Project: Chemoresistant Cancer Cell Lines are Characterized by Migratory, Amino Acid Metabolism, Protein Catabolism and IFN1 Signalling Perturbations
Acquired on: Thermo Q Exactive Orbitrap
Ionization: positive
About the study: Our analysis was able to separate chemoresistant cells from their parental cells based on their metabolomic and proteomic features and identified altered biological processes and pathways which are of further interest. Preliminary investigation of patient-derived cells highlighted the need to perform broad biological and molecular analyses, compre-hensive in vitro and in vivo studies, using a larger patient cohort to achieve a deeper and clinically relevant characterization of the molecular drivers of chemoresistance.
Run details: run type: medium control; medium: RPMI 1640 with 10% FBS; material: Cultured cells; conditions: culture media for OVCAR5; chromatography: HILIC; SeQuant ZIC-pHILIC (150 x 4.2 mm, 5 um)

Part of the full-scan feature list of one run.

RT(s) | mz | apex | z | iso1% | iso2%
515 | 743.180 | 1.1e6 | - | - | -
515 | 1079.317 | 7.2e5 | - | - | -
515 | 195.123 | 6.7e5 | - | - | -
515 | 98.024 | 6.4e5 | - | - | -
515 | 90.055 | 6.1e5 | - | - | -
515 | 577.228 | 5.6e5 | - | - | -
516 | 481.175 | 3.1e6 | 1 | 32 | -
516 | 144.963 | 2.4e6 | - | - | -
516 | 353.045 | 1.7e6 | - | - | -
516 | 352.944 | 8.8e5 | - | - | -
516 | 371.041 | 8.7e5 | - | - | -
516 | 309.108 | 7.3e5 | - | - | -
517 | 140.038 | 8.1e5 | - | - | -
517 | 548.173 | 7.6e5 | - | - | -
517 | 335.106 | 3.1e6 | - | - | -
517 | 91.052 | 1.7e6 | - | - | -
517 | 523.223 | 1.3e6 | - | - | -
517 | 550.198 | 9.4e5 | - | - | -
517 | 174.058 | 8.6e5 | - | - | -
517 | 215.094 | 6.9e5 | - | - | -
518 | 415.039 | 2.4e6 | - | - | -
518 | 398.174 | 2.3e6 | - | - | -
518 | 258.108 | 1.9e6 | - | - | -
518 | 417.037 | 1.4e6 | - | - | -
518 | 322.828 | 8.6e5 | - | - | -
518 | 466.205 | 7.7e5 | - | - | -
518 | 1057.334 | 7.5e5 | - | - | -
518 | 128.053 | 7.4e5 | - | - | -
519 | 729.207 | 1.6e6 | 1 | 47 | -
519 | 88.278 | 1.5e6 | - | - | -
519 | 114.037 | 1.3e6 | - | - | -
519 | 260.009 | 8.8e5 | - | - | -
519 | 172.116 | 6.7e5 | - | - | -
519 | 263.120 | 6.3e5 | - | - | -
520 | 391.967 | 1.7e6 | - | - | -
520 | 767.143 | 1.1e6 | - | - | -
521 | 353.175 | 1.7e6 | - | - | -
521 | 456.181 | 1.3e6 | - | - | -
521 | 112.051 | 1.2e6 | - | - | -
521 | 199.083 | 7.0e5 | - | - | -
521 | 88.076 | 6.8e5 | - | - | -
522 | 788.613 | 6.9e5 | - | - | -
523 | 138.066 | 1.2e6 | - | - | -
523 | 482.898 | 9.0e5 | - | - | -
523 | 478.902 | 7.8e5 | - | - | -
523 | 92.058 | 7.4e5 | - | - | -
523 | 136.076 | 6.8e5 | - | - | -
523 | 399.178 | 6.7e5 | - | - | -
523 | 331.109 | 6.7e5 | - | - | -
524 | 480.900 | 1.3e6 | - | - | -
524 | 212.116 | 1.1e6 | - | - | -
524 | 180.077 | 1.1e6 | - | - | -
524 | 279.159 | 5.1e5 | - | - | -
525 | 215.103 | 5.0e5 | - | - | -
526 | 389.968 | 2.0e6 | - | - | -
526 | 147.027 | 7.3e5 | - | - | -
527 | 391.072 | 2.6e6 | 1 | 26 | -
527 | 303.034 | 2.1e6 | - | - | -
527 | 276.196 | 1.7e6 | - | - | -
527 | 222.079 | 1.0e6 | - | - | -
527 | 221.092 | 7.6e5 | - | - | -
527 | 229.181 | 7.3e5 | - | - | -
527 | 242.113 | 1.7e6 | - | - | -
527 | 139.050 | 8.1e5 | - | - | -
528 | 144.973 | 2.8e6 | - | - | -
528 | 126.066 | 1.6e6 | - | - | -
528 | 189.059 | 7.3e5 | - | - | -
528 | 116.071 | 5.3e5 | - | - | -
529 | 456.354 | 5.0e5 | - | - | -
530 | 586.186 | 1.5e6 | - | - | -
530 | 397.080 | 1.2e6 | - | - | -
530 | 176.092 | 8.2e5 | - | - | -
530 | 147.029 | 5.8e5 | - | - | -
531 | 271.092 | 8.8e5 | - | - | -
531 | 315.158 | 5.0e5 | - | - | -
532 | 146.990 | 3.0e6 | - | - | -
532 | 255.098 | 1.9e6 | - | - | -
532 | 144.938 | 1.5e6 | - | - | -
532 | 145.030 | 1.4e6 | - | - | -
532 | 239.102 | 1.2e6 | - | - | -
532 | 151.862 | 9.4e5 | - | - | -
532 | 136.076 | 6.1e5 | - | - | -
532 | 92.058 | 5.7e5 | - | - | -
533 | 146.933 | 8.0e5 | - | - | -
534 | 146.961 | 1.9e6 | - | - | -
534 | 147.003 | 1.7e6 | - | - | -
534 | 356.279 | 8.7e5 | - | - | -
534 | 279.159 | 6.0e5 | - | - | -
535 | 227.064 | 2.9e6 | - | - | -
535 | 250.140 | 1.2e6 | - | - | -
535 | 210.076 | 7.8e5 | - | - | -
535 | 118.082 | 5.1e5 | - | - | -
536 | 123.964 | 3.0e6 | - | - | -
536 | 145.005 | 2.1e6 | - | - | -
536 | 173.081 | 7.1e5 | - | - | -
536 | 233.960 | 6.1e5 | - | - | -
536 | 209.165 | 5.1e5 | - | - | -
537 | 237.087 | 2.1e6 | - | - | -
537 | 128.071 | 1.9e6 | - | - | -
537 | 350.121 | 1.6e6 | - | - | -
537 | 146.997 | 1.4e6 | - | - | -
537 | 246.876 | 7.8e5 | - | - | -
537 | 86.060 | 2.0e6 | - | - | -
537 | 104.071 | 1.9e6 | - | - | -
537 | 196.061 | 6.6e5 | - | - | -
537 | 120.982 | 4.8e5 | - | - | -
537 | 393.072 | 4.8e5 | - | - | -
538 | 312.105 | 2.8e6 | - | - | -
538 | 356.818 | 1.3e6 | - | - | -
538 | 217.118 | 8.8e5 | - | - | -
538 | 146.064 | 6.4e5 | - | - | -
539 | 265.887 | 1.2e6 | - | - | -
539 | 328.079 | 7.2e5 | - | - | -
539 | 153.859 | 6.7e5 | - | - | -
540 | 329.143 | 1.2e6 | - | - | -
540 | 136.062 | 9.4e5 | - | - | -
540 | 412.783 | 8.3e5 | - | - | -
541 | 147.978 | 2.3e6 | - | - | -
541 | 445.751 | 1.0e6 | - | - | -
541 | 119.090 | 9.0e5 | - | - | -
541 | 332.122 | 7.2e5 | - | - | -
541 | 114.091 | 7.1e5 | - | - | -
541 | 249.185 | 6.4e5 | - | - | -
541 | 100.112 | 6.1e5 | - | - | -
541 | 358.816 | 5.5e5 | - | - | -
542 | 130.966 | 2.6e6 | - | - | -
542 | 244.878 | 1.8e6 | - | - | -
542 | 354.819 | 1.2e6 | - | - | -
542 | 146.118 | 1.1e6 | - | - | -
542 | 112.062 | 9.2e5 | - | - | -
542 | 90.091 | 9.2e5 | - | - | -
542 | 267.885 | 9.1e5 | - | - | -
542 | 374.749 | 8.1e5 | - | - | -
542 | 147.028 | 8.1e5 | - | - | -
542 | 172.116 | 7.7e5 | - | - | -
542 | 242.792 | 7.6e5 | - | - | -
543 | 215.035 | 1.4e6 | - | - | -
543 | 325.122 | 1.2e6 | - | - | -
543 | 128.953 | 1.1e6 | - | - | -
543 | 235.938 | 9.9e5 | - | - | -
543 | 235.080 | 9.7e5 | - | - | -
543 | 523.194 | 6.5e5 | - | - | -
543 | 224.914 | 6.3e5 | - | - | -
543 | 162.076 | 5.7e5 | - | - | -
543 | 151.097 | 5.7e5 | - | - | -
543 | 160.097 | 5.0e5 | - | - | -
544 | 242.881 | 1.5e6 | - | - | -
544 | 241.155 | 1.5e6 | - | - | -
544 | 200.092 | 1.3e6 | - | - | -
544 | 333.811 | 7.8e5 | - | - | -
544 | 351.250 | 6.8e5 | - | - | -
544 | 142.086 | 5.7e5 | - | - | -
544 | 172.096 | 5.5e5 | - | - | -
545 | 330.124 | 1.8e6 | - | - | -
545 | 144.935 | 1.7e6 | - | - | -
545 | 236.073 | 6.3e5 | - | - | -
546 | 212.897 | 1.3e6 | - | - | -
546 | 192.052 | 8.0e5 | - | - | -
546 | 272.233 | 5.4e5 | - | - | -
547 | 146.968 | 2.2e6 | - | - | -
547 | 139.042 | 1.6e6 | - | - | -
547 | 445.165 | 1.0e6 | - | - | -
547 | 235.888 | 9.1e5 | - | - | -
547 | 233.891 | 8.7e5 | - | - | -
547 | 226.913 | 7.5e5 | - | - | -
547 | 144.102 | 6.6e5 | - | - | -
547 | 221.035 | 6.6e5 | - | - | -
547 | 103.952 | 5.2e5 | - | - | -
548 | 162.985 | 2.1e6 | - | - | -
548 | 191.078 | 1.8e6 | - | - | -
548 | 214.034 | 4.9e5 | - | - | -
548 | 144.963 | 2.6e6 | - | - | -
548 | 166.980 | 1.2e6 | - | - | -
548 | 274.025 | 9.8e5 | - | - | -
548 | 138.055 | 5.0e5 | - | - | -
549 | 369.111 | 2.9e6 | - | - | -
549 | 144.966 | 2.4e6 | - | - | -
549 | 150.112 | 2.4e6 | - | - | -
549 | 213.059 | 2.0e6 | - | - | -
549 | 218.102 | 1.9e6 | - | - | -
549 | 186.124 | 1.1e6 | - | - | -
549 | 395.215 | 1.0e6 | - | - | -
550 | 145.004 | 2.7e6 | - | - | -
550 | 95.060 | 1.7e6 | - | - | -
550 | 210.899 | 1.5e6 | - | - | -
550 | 147.003 | 1.3e6 | - | - | -
550 | 114.054 | 1.3e6 | - | - | -
550 | 418.291 | 1.1e6 | - | - | -
550 | 462.850 | 5.9e5 | - | - | -
553 | 316.137 | 2.5e6 | - | - | -
553 | 244.014 | 1.3e6 | - | - | -
553 | 413.288 | 8.6e5 | - | - | -
554 | 121.958 | 1.6e6 | - | - | -
554 | 462.350 | 9.8e5 | - | - | -
555 | 322.828 | 8.8e5 | - | - | -
556 | 114.100 | 2.3e6 | - | - | -
556 | 164.982 | 1.2e6 | - | - | -
556 | 123.955 | 8.9e5 | - | - | -
557 | 349.264 | 3.0e6 | - | - | -
557 | 166.073 | 2.3e6 | - | - | -
557 | 249.107 | 1.5e6 | - | - | -
557 | 355.222 | 1.0e6 | - | - | -
557 | 152.022 | 9.6e5 | - | - | -
558 | 309.943 | 1.9e6 | - | - | -
558 | 114.091 | 1.1e6 | - | - | -
558 | 407.213 | 9.9e5 | - | - | -
558 | 374.750 | 8.5e5 | - | - | -
558 | 487.809 | 1.6e6 | - | - | -
558 | 377.979 | 8.7e5 | - | - | -
559 | 398.876 | 3.1e6 | - | - | -
559 | 158.118 | 1.7e6 | - | - | -
559 | 86.071 | 1.4e6 | - | - | -
559 | 113.452 | 9.4e5 | - | - | -
559 | 114.686 | 7.0e5 | - | - | -
560 | 339.141 | 2.3e6 | - | - | -
560 | 177.986 | 2.1e6 | - | - | -
560 | 402.106 | 9.7e5 | - | - | -
561 | 485.811 | 2.5e6 | - | - | -
561 | 146.965 | 9.3e5 | - | - | -
561 | 103.951 | 6.8e5 | - | - | -
561 | 242.792 | 5.6e5 | - | - | -
562 | 116.070 | 3.0e6 | - | - | -
562 | 141.114 | 2.9e6 | - | - | -
562 | 145.030 | 1.6e6 | - | - | -
562 | 144.938 | 1.3e6 | - | - | -
562 | 386.945 | 1.0e6 | - | - | -
563 | 114.100 | 2.7e6 | - | - | -
563 | 483.812 | 1.6e6 | - | - | -
563 | 375.239 | 1.2e6 | - | - | -
563 | 701.492 | 1.0e6 | - | - | -
563 | 322.867 | 9.6e5 | - | - | -
563 | 353.116 | 8.7e5 | - | - | -
563 | 114.684 | 8.5e5 | - | - | -
563 | 229.181 | 8.5e5 | - | - | -
564 | 349.766 | 1.8e6 | - | - | -
564 | 227.677 | 1.3e6 | - | - | -
564 | 168.077 | 9.2e5 | - | - | -
564 | 144.102 | 8.1e5 | - | - | -
564 | 153.860 | 7.1e5 | - | - | -
565 | 295.158 | 1.5e6 | - | - | -
565 | 289.118 | 1.5e6 | - | - | -
565 | 195.123 | 9.8e5 | - | - | -
565 | 139.050 | 9.1e5 | - | - | -
565 | 600.405 | 7.2e5 | - | - | -
566 | 418.291 | 7.7e5 | - | - | -
567 | 331.254 | 1.3e6 | - | - | -
567 | 395.215 | 8.7e5 | - | - | -
567 | 340.739 | 7.8e5 | - | - | -
567 | 133.960 | 6.3e5 | - | - | -
567 | 100.039 | 4.9e5 | - | - | -
568 | 226.082 | 1.9e6 | - | - | -
568 | 181.053 | 1.1e6 | - | - | -
568 | 131.962 | 8.6e5 | - | - | -
568 | 237.087 | 2.2e6 | - | - | -
568 | 146.959 | 1.7e6 | - | - | -
568 | 298.115 | 1.3e6 | - | - | -
568 | 235.080 | 1.2e6 | - | - | -
568 | 506.708 | 9.9e5 | - | - | -
568 | 330.123 | 8.6e5 | - | - | -
568 | 176.092 | 7.7e5 | - | - | -
568 | 279.159 | 5.5e5 | - | - | -
569 | 145.005 | 2.1e6 | - | - | -
569 | 276.144 | 1.4e6 | - | - | -
569 | 215.035 | 1.1e6 | - | - | -
569 | 242.881 | 9.9e5 | - | - | -
569 | 145.868 | 7.3e5 | - | - | -
569 | 208.064 | 5.6e5 | - | - | -
570 | 391.284 | 1.2e6 | - | - | -
570 | 244.014 | 8.9e5 | - | - | -
571 | 190.108 | 7.2e5 | - | - | -
571 | 244.878 | 7.1e5 | - | - | -
572 | 162.076 | 1.2e6 | - | - | -
572 | 210.050 | 1.2e6 | - | - | -
572 | 416.779 | 7.6e5 | - | - | -
572 | 128.071 | 7.6e5 | - | - | -
572 | 374.748 | 5.3e5 | - | - | -
573 | 212.116 | 1.1e6 | - | - | -
573 | 227.187 | 7.9e5 | - | - | -
574 | 212.074 | 1.3e6 | - | - | -
574 | 209.165 | 7.9e5 | - | - | -
574 | 217.118 | 6.9e5 | - | - | -
575 | 478.147 | 3.1e6 | - | - | -
575 | 236.073 | 1.2e6 | - | - | -
575 | 147.003 | 1.1e6 | - | - | -
575 | 166.027 | 1.1e6 | - | - | -
576 | 250.051 | 3.2e6 | - | - | -
576 | 214.100 | 1.6e6 | - | - | -
576 | 146.957 | 1.3e6 | - | - | -
576 | 212.054 | 1.0e6 | - | - | -
576 | 356.279 | 6.9e5 | - | - | -
577 | 538.311 | 1.1e6 | - | - | -
577 | 355.222 | 7.2e5 | - | - | -
577 | 267.059 | 6.0e5 | - | - | -
577 | 148.097 | 6.0e5 | - | - | -
578 | 355.150 | 2.1e6 | - | - | -
578 | 120.071 | 1.1e6 | - | - | -
578 | 190.086 | 1.5e6 | - | - | -
578 | 120.089 | 1.5e6 | - | - | -
578 | 147.000 | 1.1e6 | - | - | -
578 | 144.081 | 9.7e5 | - | - | -
578 | 393.083 | 8.8e5 | - | - | -
578 | 394.077 | 8.2e5 | - | - | -
578 | 156.077 | 7.8e5 | - | - | -
579 | 202.108 | 2.0e6 | - | - | -
579 | 271.033 | 1.7e6 | - | - | -
579 | 131.163 | 1.3e6 | - | - | -
579 | 215.094 | 8.9e5 | - | - | -
579 | 324.866 | 8.7e5 | - | - | -
579 | 158.092 | 6.0e5 | - | - | -
580 | 107.049 | 2.5e6 | - | - | -
580 | 91.054 | 1.8e6 | - | - | -
580 | 557.157 | 1.6e6 | - | - | -
580 | 146.992 | 1.5e6 | - | - | -
580 | 558.159 | 9.7e5 | - | - | -
580 | 559.159 | 9.5e5 | - | - | -
580 | 400.244 | 9.2e5 | - | - | -
580 | 121.065 | 6.3e5 | - | - | -
581 | 207.113 | 3.0e6 | - | - | -
581 | 392.254 | 1.3e6 | - | - | -
581 | 193.095 | 7.7e5 | - | - | -
581 | 119.073 | 6.5e5 | - | - | -
582 | 392.079 | 1.7e6 | - | - | -
582 | 121.078 | 9.5e5 | - | - | -
582 | 121.089 | 8.5e5 | - | - | -
582 | 103.951 | 6.4e5 | - | - | -
582 | 255.019 | 6.0e5 | - | - | -
583 | 166.114 | 3.0e6 | - | - | -
583 | 175.110 | 1.5e6 | - | - | -
583 | 618.421 | 1.1e6 | - | - | -
583 | 104.062 | 7.0e5 | - | - | -
583 | 169.095 | 6.3e5 | - | - | -
584 | 120.115 | 5.5e5 | - | - | -
585 | 166.144 | 2.4e6 | - | - | -
585 | 229.181 | 7.2e5 | - | - | -
585 | 119.090 | 6.2e5 | - | - | -
586 | 184.118 | 3.3e6 | - | - | -
586 | 145.028 | 1.2e6 | - | - | -
586 | 131.962 | 7.9e5 | - | - | -
587 | 92.058 | 6.3e5 | - | - | -
588 | 164.982 | 1.0e6 | - | - | -
588 | 300.205 | 7.4e5 | - | - | -
588 | 146.933 | 5.2e5 | - | - | -
588 | 189.073 | 1.3e6 | - | - | -
588 | 269.074 | 1.1e6 | - | - | -
588 | 480.162 | 9.5e5 | - | - | -
589 | 104.071 | 2.6e6 | - | - | -
589 | 144.102 | 1.6e6 | - | - | -
589 | 166.141 | 1.2e6 | - | - | -
589 | 356.279 | 6.0e5 | - | - | -
589 | 116.071 | 5.0e5 | - | - | -
590 | 145.001 | 3.0e6 | - | - | -
590 | 166.059 | 2.9e6 | - | - | -
590 | 130.067 | 2.9e6 | - | - | -
590 | 144.960 | 2.7e6 | - | - | -
590 | 130.031 | 2.6e6 | - | - | -
590 | 147.000 | 1.3e6 | - | - | -
590 | 172.116 | 8.4e5 | - | - | -
590 | 486.086 | 5.6e5 | - | - | -
591 | 372.751 | 6.5e5 | - | - | -
591 | 147.027 | 5.4e5 | - | - | -
592 | 193.058 | 1.0e6 | - | - | -
592 | 324.826 | 7.9e5 | - | - | -
593 | 130.042 | 2.6e6 | - | - | -
593 | 158.081 | 2.1e6 | - | - | -
593 | 239.994 | 1.4e6 | - | - | -
593 | 166.063 | 9.1e5 | - | - | -
593 | 241.992 | 7.9e5 | - | - | -
593 | 138.043 | 6.3e5 | - | - | -
594 | 130.010 | 1.1e6 | - | - | -
594 | 132.118 | 1.0e6 | - | - | -
594 | 149.023 | 9.8e5 | - | - | -
594 | 370.115 | 4.7e5 | - | - | -
595 | 328.927 | 1.1e6 | - | - | -
595 | 383.217 | 9.4e5 | - | - | -
595 | 506.708 | 6.2e5 | - | - | -
595 | 500.713 | 5.4e5 | - | - | -
596 | 295.066 | 2.5e6 | - | - | -
596 | 410.117 | 9.7e5 | - | - | -
597 | 330.925 | 9.7e5 | - | - | -
597 | 395.215 | 7.8e5 | - | - | -
598 | 797.243 | 1.9e6 | - | - | -
598 | 130.037 | 1.6e6 | - | - | -
598 | 331.255 | 1.0e6 | - | - | -
598 | 279.159 | 7.0e5 | - | - | -
598 | 148.097 | 3.2e6 | - | - | -
598 | 175.002 | 1.7e6 | - | - | -
598 | 146.993 | 1.3e6 | - | - | -
598 | 245.150 | 1.1e6 | - | - | -
598 | 233.927 | 8.5e5 | - | - | -
598 | 813.215 | 8.3e5 | - | - | -
598 | 85.052 | 8.2e5 | - | - | -
598 | 168.077 | 6.5e5 | - | - | -
598 | 217.108 | 5.9e5 | - | - | -
599 | 132.054 | 2.9e6 | - | - | -
599 | 130.011 | 1.5e6 | - | - | -
599 | 145.006 | 1.4e6 | - | - | -
599 | 203.082 | 1.3e6 | - | - | -
599 | 144.935 | 1.1e6 | - | - | -
599 | 191.067 | 9.6e5 | - | - | -
600 | 132.085 | 2.7e6 | - | - | -
